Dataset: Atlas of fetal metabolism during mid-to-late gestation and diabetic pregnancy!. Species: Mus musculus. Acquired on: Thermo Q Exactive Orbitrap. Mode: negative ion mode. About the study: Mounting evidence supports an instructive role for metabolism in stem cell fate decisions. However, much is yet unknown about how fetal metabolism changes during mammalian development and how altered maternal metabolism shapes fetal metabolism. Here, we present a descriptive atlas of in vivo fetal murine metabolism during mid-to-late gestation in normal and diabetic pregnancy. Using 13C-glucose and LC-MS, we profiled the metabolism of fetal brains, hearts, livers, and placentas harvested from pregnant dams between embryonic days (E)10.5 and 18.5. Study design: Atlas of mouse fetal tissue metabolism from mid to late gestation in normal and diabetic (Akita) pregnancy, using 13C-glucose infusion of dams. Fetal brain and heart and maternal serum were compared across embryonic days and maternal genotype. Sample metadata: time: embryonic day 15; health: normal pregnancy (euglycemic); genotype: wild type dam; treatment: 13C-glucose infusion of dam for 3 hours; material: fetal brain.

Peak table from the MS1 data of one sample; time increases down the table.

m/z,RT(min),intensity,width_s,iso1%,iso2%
264.1079,7.72,1.7e5,21,-,-
130.9994,7.72,1.4e5,18,-,-
444.1702,7.72,1.3e5,21,-,-
148.0311,7.72,1.3e5,27,-,-
148.0441,7.72,1.1e5,9,-,-
328.1267,7.72,1.0e5,15,-,-
328.0571,7.72,8.7e4,15,-,-
272.0878,7.72,8.3e4,21,-,-
325.0866,7.72,7.5e4,15,-,-
113.0534,7.72,6.3e4,33,-,-
276.1090,7.72,5.8e4,18,-,-
289.0688,7.72,5.2e4,21,-,-
353.0712,7.72,5.2e4,15,-,-
96.9554,7.72,5.0e4,24,-,-
380.0819,7.72,4.9e4,12,-,-
295.0922,7.72,4.7e4,21,-,-
302.0979,7.72,4.0e4,18,-,-
326.0899,7.72,2.9e4,12,-,-
184.8930,7.72,2.6e4,12,-,-
340.0778,7.77,2.0e5,18,-,-
147.0412,7.77,1.7e5,12,-,-
292.0791,7.77,1.4e5,24,-,-
521.1298,7.77,1.2e5,15,-,-
320.0608,7.77,1.2e5,18,-,-
191.0651,7.77,1.0e5,15,-,-
292.0664,7.77,9.9e4,27,-,-
170.0328,7.77,9.9e4,24,-,-
341.0815,7.77,9.7e4,15,-,-
306.1312,7.77,8.4e4,9,-,-
321.0645,7.77,7.1e4,15,-,-
281.0440,7.77,7.1e4,15,-,-
192.0686,7.77,6.8e4,24,-,-
322.0676,7.77,6.4e4,12,-,-
315.0795,7.77,6.3e4,27,-,-
358.0896,7.77,6.1e4,15,-,-
144.0649,7.77,5.4e4,18,-,-
214.0116,7.77,5.3e4,21,-,-
145.0490,7.77,4.9e4,67,-,-
225.0980,7.77,4.4e4,12,-,-
99.0435,7.77,4.2e4,18,-,-
